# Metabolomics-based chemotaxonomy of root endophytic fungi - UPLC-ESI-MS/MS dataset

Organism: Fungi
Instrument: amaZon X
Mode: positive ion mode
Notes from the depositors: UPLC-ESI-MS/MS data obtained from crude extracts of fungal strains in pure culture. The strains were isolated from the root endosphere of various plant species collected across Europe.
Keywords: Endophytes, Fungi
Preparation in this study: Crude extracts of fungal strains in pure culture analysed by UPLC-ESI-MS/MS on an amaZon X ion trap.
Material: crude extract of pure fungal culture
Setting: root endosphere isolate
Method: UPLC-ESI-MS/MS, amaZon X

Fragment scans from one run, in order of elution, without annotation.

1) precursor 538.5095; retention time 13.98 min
• 157.084:1049
• 165.014:975
• 171.207:1062
• 183.902:956
• 198.974:1586
• 208.911:1631
• 217.064:1054
• 226.951:1481
• 232.086:1130
• 234.082:2264
• 244.039:1793
• 256.161:1686
• 281.116:988
• 294.060:3071
• 298.203:1124
• 311.158:1293
• 312.038:1106
• 322.057:1056
• 339.241:1007
• 352.033:1080
• 356.002:1015
• 366.041:1229
• 368.100:1770
• 450.124:2732
• 451.201:2571
• 460.137:4224
• 466.204:1143
• 469.059:2578
• 470.116:2515
• 478.179:4014
• 479.221:1566
• 482.237:2406
• 492.244:2737
• 497.109:1199
• 520.227:10000
• 521.224:3171

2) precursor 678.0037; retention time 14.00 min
• 227.021:1647
• 266.209:755
• 334.930:853
• 347.209:920
• 379.053:807
• 396.907:718
• 420.974:5005
• 422.023:1044
• 422.974:1021
• 449.111:1103
• 451.991:745
• 464.895:1886
• 487.240:788
• 489.170:9790
• 490.109:3865
• 491.100:829
• 505.200:10000
• 506.144:2290
• 517.303:678
• 521.209:752
• 537.241:773
• 545.022:1246
• 558.585:916
• 564.218:988
• 595.313:2350
• 597.252:907
• 601.335:679
• 602.257:712
• 619.431:663
• 620.350:1210
• 630.220:1364
• 630.683:968
• 659.106:1290
• 659.340:2222
• 661.265:2761
• 676.269:822

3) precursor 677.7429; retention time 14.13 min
• 194.928:3511
• 206.772:3997
• 215.928:3330
• 226.986:6499
• 249.116:2617
• 250.897:2781
• 291.928:3364
• 319.147:3015
• 339.241:4141
• 364.834:2627
• 379.991:4041
• 421.046:2937
• 450.990:3132
• 467.259:2632
• 469.149:3716
• 489.179:9902
• 505.189:10000
• 518.084:3860
• 549.258:3870
• 563.178:2766
• 576.241:2866
• 594.053:3794
• 595.210:3486
• 603.197:8638
• 604.178:3145
• 608.231:4568
• 613.304:4846
• 614.522:8862
• 618.651:3196
• 622.335:3723
• 630.210:3120
• 644.897:2729
• 645.156:3311
• 646.334:2996
• 659.494:3198
• 661.340:9106

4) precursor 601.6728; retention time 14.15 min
• 252.928:1188
• 300.928:1747
• 305.059:1387
• 315.991:1464
• 317.053:939
• 330.834:1174
• 338.022:903
• 356.993:1186
• 372.059:2288
• 393.178:944
• 415.082:1362
• 415.970:1316
• 420.053:1061
• 429.084:1117
• 431.053:1181
• 444.209:2089
• 457.053:1793
• 473.147:1866
• 511.334:1094
• 512.085:1127
• 541.024:3281
• 541.365:2454
• 542.272:2233
• 543.366:1627
• 544.460:1151
• 545.336:1650
• 546.147:1384
• 554.490:3311
• 564.306:2350
• 566.522:1431
• 570.286:2693
• 582.501:9834
• 583.364:10000
• 584.298:2754
• 585.524:1849
• 597.178:1509

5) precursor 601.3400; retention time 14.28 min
• 199.085:1659
• 245.055:1344
• 259.083:1467
• 265.047:6772
• 287.037:3730
• 350.022:2377
• 371.085:3696
• 372.115:2142
• 373.897:1307
• 380.898:2561
• 389.339:2440
• 399.272:2244
• 412.241:2427
• 416.227:3157
• 447.022:2913
• 455.178:1361
• 501.337:2397
• 504.177:1519
• 508.241:4270
• 515.085:2198
• 520.428:4148
• 527.220:2583
• 528.366:1785
• 529.241:4233
• 530.459:1583
• 534.085:5850
• 540.396:1775
• 542.959:2615
• 568.396:1995
• 569.428:2318
• 581.299:4429
• 581.490:3940
• 582.460:1901
• 583.497:8145
• 584.467:4326
• 599.417:10000

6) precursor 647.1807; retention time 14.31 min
• 273.928:510
• 276.918:419
• 282.178:553
• 295.022:454
• 312.209:531
• 390.970:5952
• 391.252:754
• 402.969:524
• 419.241:435
• 421.088:561
• 421.928:428
• 453.185:684
• 460.102:775
• 464.240:534
• 467.321:623
• 473.221:597
• 475.148:6567
• 475.962:977
• 476.224:1747
• 486.491:613
• 487.079:877
• 489.171:10000
• 490.110:2546
• 491.269:1367
• 501.295:468
• 513.053:753
• 513.734:446
• 557.179:459
• 563.306:548
• 565.120:746
• 577.116:776
• 578.303:1064
• 583.339:438
• 598.116:598
• 601.272:765
• 645.467:7681

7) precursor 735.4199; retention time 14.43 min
• 228.897:426
• 384.908:1335
• 385.130:812
• 386.038:2490
• 387.151:884
• 396.803:971
• 429.178:508
• 501.256:8052
• 502.198:6436
• 503.271:3340
• 504.169:559
• 517.191:995
• 517.840:411
• 518.068:671
• 519.201:8579
• 520.183:5029
• 521.152:743
• 522.084:637
• 533.061:486
• 534.190:1157
• 635.353:723
• 638.213:922
• 652.333:991
• 653.281:10000
• 653.416:1667
• 653.928:6177
• 654.323:8325
• 655.278:3306
• 656.244:1241
• 657.522:1096
• 665.355:557
• 705.273:472
• 718.396:464
• 730.505:915
• 733.417:1141
• 733.632:437

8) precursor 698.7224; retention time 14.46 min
• 239.073:944
• 278.925:264
• 365.937:382
• 383.067:397
• 385.101:5786
• 385.867:341
• 386.118:816
• 451.928:222
• 499.170:955
• 500.231:225
• 501.199:10000
• 502.167:3545
• 503.181:1029
• 515.277:483
• 517.215:615
• 519.158:5254
• 519.847:510
• 520.166:1990
• 520.993:234
• 521.227:371
• 527.130:335
• 533.176:723
• 534.227:244
• 629.092:311
• 652.960:769
• 653.325:3411
• 654.061:471
• 654.345:1664
• 655.060:252
• 657.218:212

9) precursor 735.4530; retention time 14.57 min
• 228.115:1271
• 286.991:2505
• 354.928:1426
• 377.178:1296
• 386.147:1844
• 422.084:1531
• 423.158:2246
• 435.213:6167
• 450.959:1799
• 451.959:1219
• 471.179:1538
• 502.055:2732
• 519.075:2800
• 520.210:4580
• 521.147:3020
• 528.209:1306
• 561.210:1848
• 564.272:1548
• 585.241:4087
• 609.334:1427
• 628.303:1226
• 647.147:1766
• 652.178:1907
• 653.022:1271
• 653.466:1409
• 653.939:4731
• 655.388:10000
• 656.334:2274
• 663.616:2123
• 689.553:2430
• 690.343:3198
• 691.337:1804
• 691.496:1186
• 692.339:2874
• 733.497:9956
• 735.461:3987

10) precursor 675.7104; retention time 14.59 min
• 237.928:2455
• 273.147:2735
• 289.053:2965
• 335.957:2021
• 348.803:1681
• 350.013:2733
• 415.084:2347
• 416.932:3760
• 418.025:2265
• 418.947:10000
• 421.013:4690
• 446.116:2302
• 453.209:1734
• 476.991:3159
• 489.168:1899
• 490.161:9681
• 495.054:2541
• 499.586:2050
• 502.190:4348
• 503.235:2924
• 505.220:3925
• 512.287:2069
• 515.365:1999
• 517.398:2646
• 534.210:1993
• 541.178:5564
• 549.087:2382
• 561.158:1736
• 563.365:2741
• 603.053:2237
• 618.491:2750
• 619.524:1741
• 631.273:2132
• 639.181:1887
• 657.463:2819
• 659.359:5543

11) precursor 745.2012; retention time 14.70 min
• 606.209:215
• 607.214:1107
• 607.332:315
• 608.259:785
• 663.362:10000
• 664.433:5137
• 665.355:1946
• 675.344:246

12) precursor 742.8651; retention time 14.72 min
• 607.288:1182
• 608.304:685
• 663.370:10000
• 664.350:3467
• 665.418:236

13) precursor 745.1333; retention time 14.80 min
• 607.246:1753
• 608.202:659
• 663.380:10000
• 664.049:660
• 664.387:6099
• 665.181:808
• 665.464:323
• 666.340:258

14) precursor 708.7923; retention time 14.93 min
• 428.216:237
• 552.308:256
• 553.230:211
• 607.312:2520
• 608.320:1409
• 609.303:303
• 663.365:10000
• 664.355:4570
• 665.410:663

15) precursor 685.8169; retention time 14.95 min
• 313.142:3516
• 330.928:2261
• 407.084:2294
• 414.959:4395
• 427.990:2927
• 431.033:6685
• 473.147:3665
• 484.997:2174
• 489.129:2788
• 493.459:2769
• 515.196:9829
• 529.209:2769
• 540.178:3528
• 542.808:3618
• 554.366:2900
• 588.898:6074
• 589.394:3293
• 599.127:2441
• 604.209:3186
• 606.334:2644
• 616.428:2466
• 617.452:2917
• 629.233:4700
• 638.897:2445
• 639.312:4634
• 640.383:7012
• 642.259:3901
• 643.170:9375
• 645.087:6460
• 651.558:4106
• 652.318:5708
• 655.459:2216
• 661.030:2754
• 661.371:2460
• 662.178:2327
• 669.375:10000

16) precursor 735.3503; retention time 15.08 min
• 333.177:484
• 340.928:1344
• 344.927:399
• 378.365:647
• 393.022:1306
• 408.272:927
• 425.052:456
• 457.167:604
• 464.930:686
• 472.240:605
• 475.212:909
• 478.164:917
• 479.022:1107
• 481.960:1234
• 487.178:563
• 495.115:467
• 506.146:370
• 533.147:570
• 555.303:662
• 607.365:1113
• 615.518:1597
• 620.459:2029
• 630.398:1829
• 635.553:409
• 654.309:10000
• 655.455:871
• 657.265:884
• 682.522:619
• 688.678:1757
• 692.522:1667
• 697.116:2917
• 702.333:409
• 704.115:1909
• 705.647:641
• 707.553:646
• 733.532:8213

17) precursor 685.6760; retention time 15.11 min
• 235.115:5537
• 243.084:3691
• 287.897:3389
• 295.147:5791
• 308.959:5059
• 356.216:10000
• 370.119:7295
• 392.022:7148
• 410.303:2876
• 425.066:5610
• 429.054:9341
• 430.085:4343
• 455.271:2649
• 456.991:8569
• 468.178:3013
• 489.241:5444
• 513.396:2695
• 514.713:2993
• 515.149:3428
• 541.428:3152
• 560.271:2844
• 566.365:3857
• 591.741:8608
• 597.178:2732
• 615.214:4062
• 616.433:4150
• 621.333:2734
• 624.303:6187
• 629.272:4719
• 635.459:7583
• 643.137:8071
• 650.230:5151
• 652.366:3057
• 666.306:4949
• 668.240:3279
• 669.305:3555

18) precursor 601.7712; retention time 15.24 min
• 206.896:995
• 283.022:899
• 284.053:1453
• 288.084:1137
• 311.209:1172
• 333.084:936
• 349.063:10000
• 349.990:712
• 359.959:523
• 387.115:527
• 393.116:1565
• 409.174:203
• 414.899:2717
• 415.159:378
• 446.991:1682
• 459.140:1451
• 469.271:559
• 472.772:811
• 477.147:1984
• 515.240:925
• 529.271:555
• 534.147:3484
• 557.302:449
• 570.375:817
• 570.520:679
• 574.396:1364
• 583.246:2588
• 583.486:1689
• 584.146:786
• 599.777:502

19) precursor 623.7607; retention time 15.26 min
• 197.115:839
• 234.866:942
• 250.116:1565
• 256.928:1046
• 277.055:2438
• 286.897:1698
• 331.334:989
• 341.115:1458
• 358.951:1953
• 361.116:1941
• 367.049:4250
• 375.137:2776
• 375.928:1021
• 383.990:1115
• 421.179:1041
• 463.241:2091
• 507.990:832
• 512.366:1177
• 514.179:2656
• 517.396:837
• 519.368:10000
• 529.340:3442
• 538.178:1107
• 542.021:920
• 547.280:5337
• 548.147:983
• 548.429:1921
• 552.928:1288
• 553.151:1868
• 554.209:2330
• 561.359:1722
• 564.178:830
• 579.084:2452
• 585.960:1460
• 604.778:2203
• 606.464:845

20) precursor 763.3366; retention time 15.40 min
• 398.041:211
• 413.130:2761
• 414.137:936
• 529.236:8408
• 530.181:1984
• 531.304:564
• 543.254:383
• 545.208:771
• 546.198:539
• 546.416:327
• 547.260:7275
• 548.264:2345
• 549.253:352
• 561.197:674
• 664.345:356
• 673.367:305
• 680.718:847
• 681.345:10000
• 682.296:5376
• 683.018:663
• 683.379:1337
• 758.418:301

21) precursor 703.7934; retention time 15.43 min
• 284.929:2161
• 318.959:1100
• 328.679:1595
• 329.959:1864
• 351.054:2057
• 364.960:834
• 379.066:1337
• 389.065:10000
• 390.007:4709
• 396.835:2062
• 408.978:1059
• 418.973:5342
• 420.130:1086
• 421.053:939
• 425.022:945
• 517.241:1877
• 539.209:1510
• 545.242:1296
• 558.272:2017
• 561.053:830
• 569.198:9893
• 570.302:3289
• 570.549:1110
• 571.284:865
• 618.984:1134
• 620.304:822
• 621.116:825
• 621.519:952
• 633.366:809
• 658.303:1626
• 671.584:1301
• 673.482:1445
• 685.285:7256
• 686.361:1475
• 687.615:951
• 702.213:1512

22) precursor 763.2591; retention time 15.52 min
• 369.866:1083
• 396.962:1115
• 413.990:632
• 438.992:479
• 440.085:946
• 441.240:555
• 462.960:528
• 491.129:520
• 507.046:912
• 529.276:1704
• 530.184:2404
• 531.225:1289
• 534.210:462
• 545.960:605
• 547.222:2969
• 548.195:909
• 548.354:932
• 591.211:1309
• 599.365:1516
• 617.334:601
• 621.391:10000
• 622.288:3711
• 622.379:784
• 623.407:1011
• 639.325:1198
• 664.464:644
• 681.387:1783
• 682.053:3420
• 682.358:4387
• 682.966:486
• 683.408:2494
• 696.199:1259
• 719.439:4048
• 720.306:3337
• 721.459:482
• 744.306:764

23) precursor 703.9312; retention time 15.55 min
• 210.866:3806
• 281.084:2749
• 282.991:3127
• 284.928:3198
• 388.867:3174
• 400.959:2666
• 419.897:2710
• 446.959:2605
• 448.928:2433
• 452.147:4263
• 479.161:2300
• 482.147:3291
• 489.178:2258
• 491.147:1824
• 495.058:2949
• 503.271:1842
• 514.022:2019
• 517.366:4001
• 531.303:1808
• 537.428:1901
• 561.334:2117
• 563.586:3865
• 569.175:5640
• 569.439:2925
• 570.178:2013
• 570.401:3728
• 607.428:4460
• 623.894:2245
• 625.960:2554
• 628.961:3979
• 635.252:5142
• 636.334:5425
• 659.429:5278
• 685.398:10000
• 686.273:3411
• 702.353:6108

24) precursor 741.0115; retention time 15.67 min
• 599.404:10000
• 600.399:4460
• 601.375:930
• 663.356:1331
• 695.406:401

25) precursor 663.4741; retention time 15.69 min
• 271.104:952
• 314.803:2223
• 335.953:1500
• 336.975:998
• 377.022:887
• 384.897:927
• 414.991:771
• 481.015:1735
• 489.199:956
• 489.996:1187
• 495.025:3171
• 495.964:720
• 496.131:735
• 500.397:1058
• 513.271:797
• 519.146:747
• 537.178:1470
• 542.272:758
• 543.272:1561
• 550.116:1151
• 551.212:6997
• 551.648:928
• 551.982:2151
• 552.186:2705
• 576.365:761
• 581.176:1705
• 581.620:883
• 591.210:704
• 607.205:10000
• 607.404:2230
• 608.246:2979
• 617.334:1186
• 618.272:1420
• 622.022:991
• 631.272:877
• 661.403:7832

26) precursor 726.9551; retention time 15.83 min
• 412.982:327
• 543.250:592
• 545.237:412
• 548.206:378
• 561.242:947
• 663.233:605
• 664.279:241
• 680.790:688
• 681.361:10000
• 682.324:4583
• 683.347:1057

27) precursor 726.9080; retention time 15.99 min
• 213.897:255
• 229.022:232
• 283.022:550
• 338.959:333
• 382.834:217
• 394.053:322
• 410.994:655
• 412.959:328
• 413.117:339
• 416.990:277
• 455.084:402
• 466.307:360
• 471.209:218
• 545.173:286
• 546.556:369
• 547.994:283
• 561.238:346
• 608.372:356
• 613.209:228
• 641.270:740
• 653.366:621
• 663.275:886
• 663.424:621
• 664.353:560
• 675.400:494
• 679.898:508
• 680.883:1011
• 681.327:10000
• 682.063:1500
• 682.304:1975
• 682.530:2209
• 683.245:304
• 683.550:373
• 697.523:232
• 711.397:312
• 725.308:897

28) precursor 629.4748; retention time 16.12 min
• 243.959:726
• 284.114:260
• 288.872:700
• 308.958:252
• 312.116:801
• 313.026:853
• 313.991:674
• 318.056:406
• 323.274:540
• 325.115:424
• 340.956:10000
• 341.946:492
• 343.053:569
• 371.302:478
• 372.147:531
• 373.163:439
• 391.022:494
• 402.855:3105
• 403.099:757
• 404.928:654
• 415.022:1060
• 432.022:961
• 474.180:1080
• 502.989:329
• 504.084:957
• 507.210:1050
• 517.022:825
• 523.053:584
• 539.182:445
• 547.053:605
• 547.279:394
• 565.102:394
• 583.362:641
• 586.492:1223
• 611.197:444
• 613.522:1257

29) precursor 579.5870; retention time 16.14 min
• 213.021:7139
• 214.991:2786
• 255.085:3318
• 271.146:4277
• 304.802:1407
• 322.989:2290
• 326.146:2379
• 336.104:398
• 379.053:5942
• 390.052:1379
• 391.017:1182
• 414.928:6069
• 420.272:3025
• 446.058:3530
• 451.147:2820
• 457.147:6807
• 486.214:4202
• 492.173:1139
• 496.365:7939
• 496.899:1908
• 502.147:5977
• 506.617:2299
• 509.210:10000
• 534.888:524
• 535.314:4612
• 543.012:461
• 561.119:2676
• 563.221:1698

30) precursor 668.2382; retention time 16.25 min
• 271.036:290
• 531.203:230
• 586.344:3977
• 587.352:10000
• 588.311:1602
• 589.295:408
• 595.182:343

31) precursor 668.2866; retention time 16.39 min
• 235.928:801
• 267.959:1206
• 311.053:813
• 354.115:302
• 390.959:328
• 403.959:1428
• 411.117:628
• 414.865:957
• 425.147:1084
• 437.085:1213
• 473.085:756
• 480.303:706
• 531.179:1503
• 540.647:863
• 554.147:2491
• 555.959:1367
• 558.271:677
• 578.365:524
• 585.303:361
• 586.313:1635
• 587.269:10000
• 588.277:983
• 588.954:1465
• 589.376:643
• 589.518:303
• 604.429:1158
• 623.335:1547
• 623.566:375
• 624.210:2443
• 628.521:395
• 634.360:1998
• 637.395:448
• 649.088:1691
• 650.491:705
• 652.522:538
• 666.549:1586

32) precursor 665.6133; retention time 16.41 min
• 229.115:276
• 328.963:468
• 341.241:959
• 380.991:694
• 407.928:1102
• 409.897:217
• 422.928:484
• 461.053:247
• 484.178:552
• 496.272:226
• 507.119:423
• 530.169:391
• 551.210:218
• 551.835:353
• 552.044:392
• 552.215:507
• 552.538:317
• 553.178:240
• 584.272:290
• 586.307:10000
• 586.414:1576
• 587.361:7700
• 588.349:428
• 593.473:706
• 599.209:290
• 606.429:294
• 608.170:303
• 619.375:431
• 620.241:302
• 629.241:341
• 647.192:721
• 648.272:724

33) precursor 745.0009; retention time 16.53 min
• 351.022:2507
• 355.112:1873
• 376.991:759
• 420.898:1133
• 443.274:422
• 463.044:773
• 464.334:644
• 464.928:743
• 485.084:629
• 488.178:1177
• 518.178:842
• 553.178:1131
• 557.335:574
• 567.115:533
• 603.811:972
• 606.553:350
• 607.377:426
• 608.296:662
• 609.305:684
• 647.307:462
• 660.397:945
• 663.356:1157
• 664.345:10000
• 665.445:3469
• 666.310:751
• 666.464:562
• 677.401:380
• 686.344:1190
• 699.304:1179
• 715.335:595
• 717.335:624
• 717.526:851
• 726.418:1775
• 727.334:440
• 728.335:811
• 743.469:2842

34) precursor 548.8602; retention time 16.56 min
• 205.084:1991
• 258.927:598
• 259.084:372
• 264.114:1263
• 268.896:1019
• 276.142:4387
• 283.085:4321
• 298.220:2190
• 299.272:1256
• 311.866:1486
• 367.960:2786
• 377.142:6426
• 378.022:5405
• 383.179:2084
• 385.178:2615
• 400.272:3142
• 411.117:2124
• 423.021:1061
• 424.990:1917
• 447.296:4175
• 464.773:2900
• 465.304:4128
• 486.272:1819
• 488.177:1738
• 503.179:3079
• 518.404:2134
• 530.413:10000
• 531.425:5020
• 547.330:504

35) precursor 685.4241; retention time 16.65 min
• 291.053:1655
• 292.959:2402
• 298.834:3486
• 355.804:2520
• 387.054:1227
• 391.116:2324
• 426.148:2130
• 428.835:1527
• 429.897:1240
• 431.024:3428
• 435.053:1302
• 464.147:2300
• 515.153:5332
• 517.278:2245
• 531.304:1998
• 557.335:5259
• 582.222:3232
• 584.116:1464
• 598.454:4705
• 602.053:2035
• 617.398:9263
• 617.551:1918
• 618.279:10000
• 633.584:2688
• 639.359:2764
• 640.224:2600
• 642.147:3723
• 649.367:1577
• 666.549:8677
• 666.923:7832
• 667.348:4836
• 667.660:3352
• 668.060:1552
• 668.591:8677
• 683.290:7427
• 683.485:2284

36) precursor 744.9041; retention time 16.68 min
• 228.928:487
• 286.991:1466
• 309.119:649
• 318.982:899
• 432.053:807
• 432.991:801
• 435.147:657
• 443.025:531
• 459.057:649
• 463.094:5317
• 463.981:1121
• 467.116:665
• 475.272:712
• 514.240:579
• 523.402:1113
• 550.964:503
• 570.200:782
• 573.147:613
• 587.448:615
• 607.867:712
• 608.311:858
• 609.366:983
• 619.187:554
• 646.366:508
• 655.304:470
• 661.995:1083
• 663.182:490
• 663.412:1550
• 664.356:10000
• 664.907:530
• 665.332:1467
• 685.310:504
• 700.399:571
• 725.495:1021
• 727.332:1376
• 728.452:715

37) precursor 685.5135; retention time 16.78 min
• 243.834:1737
• 255.022:784
• 264.178:1022
• 301.147:969
• 311.897:750
• 317.897:746
• 318.991:1758
• 356.991:942
• 396.990:934
• 401.147:1212
• 405.022:790
• 418.178:825
• 428.775:800
• 447.078:730
• 460.959:787
• 498.209:821
• 511.209:980
• 515.155:1936
• 515.349:742
• 585.210:1848
• 604.298:1152
• 617.422:6582
• 618.409:3496
• 618.675:2338
• 621.490:670
• 630.559:769
• 638.210:861
• 641.371:1394
• 651.397:897
• 665.430:977
• 666.558:10000
• 667.242:894
• 667.634:6631
• 668.353:1663
• 668.642:1295
• 683.303:923

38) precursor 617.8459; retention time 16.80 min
• 244.990:3127
• 269.208:671
• 283.163:870
• 308.053:1859
• 312.114:527
• 330.959:1427
• 336.142:257
• 339.206:370
• 349.022:4805
• 353.991:1943
• 360.959:1013
• 408.157:5820
• 415.116:2488
• 431.022:1569
• 441.147:1150
• 449.241:3833
• 460.335:1602
• 492.241:3938
• 499.145:623
• 506.332:822
• 508.990:663
• 509.305:3381
• 515.241:1691
• 537.187:3181
• 538.145:657
• 541.186:1031
• 542.335:1536
• 545.928:5005
• 563.242:2883
• 573.225:3022
• 580.147:1643
• 586.303:1794
• 598.353:10000
• 599.302:648
• 600.303:2001
• 601.614:982

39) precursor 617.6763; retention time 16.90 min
• 183.084:2185
• 238.897:2271
• 245.897:5737
• 261.991:1602
• 263.023:1989
• 266.994:1786
• 302.866:4036
• 325.053:2172
• 327.991:6826
• 332.896:2253
• 336.990:1824
• 349.116:1836
• 384.022:2922
• 416.490:2297
• 450.397:3103
• 457.116:1588
• 465.959:2427
• 472.337:6606
• 489.209:4043
• 498.929:2988
• 517.209:3477
• 519.210:2157
• 533.835:6606
• 535.898:2421
• 536.121:6992
• 537.123:4297
• 539.366:3267
• 559.209:5186
• 573.605:1871
• 597.084:3777
• 598.365:2864
• 598.987:1564
• 599.382:10000
• 600.993:3472
• 601.280:1855
• 609.210:7207

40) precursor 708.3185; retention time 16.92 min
• 281.150:327
• 285.209:386
• 298.959:327
• 375.285:719
• 377.143:338
• 397.227:307
• 398.053:269
• 408.121:275
• 409.069:333
• 411.131:273
• 466.199:391
• 525.157:391
• 543.334:272
• 551.377:410
• 552.179:788
• 579.144:356
• 588.237:428
• 606.303:305
• 606.668:331
• 607.277:2827
• 608.252:1354
• 608.449:457
• 625.222:740
• 626.175:330
• 639.317:269
• 649.553:367
• 663.363:10000
• 664.345:3660
• 675.485:411
• 677.270:303
• 682.866:280
• 689.242:308
• 689.618:524
• 690.398:275
• 693.209:336
• 706.419:730
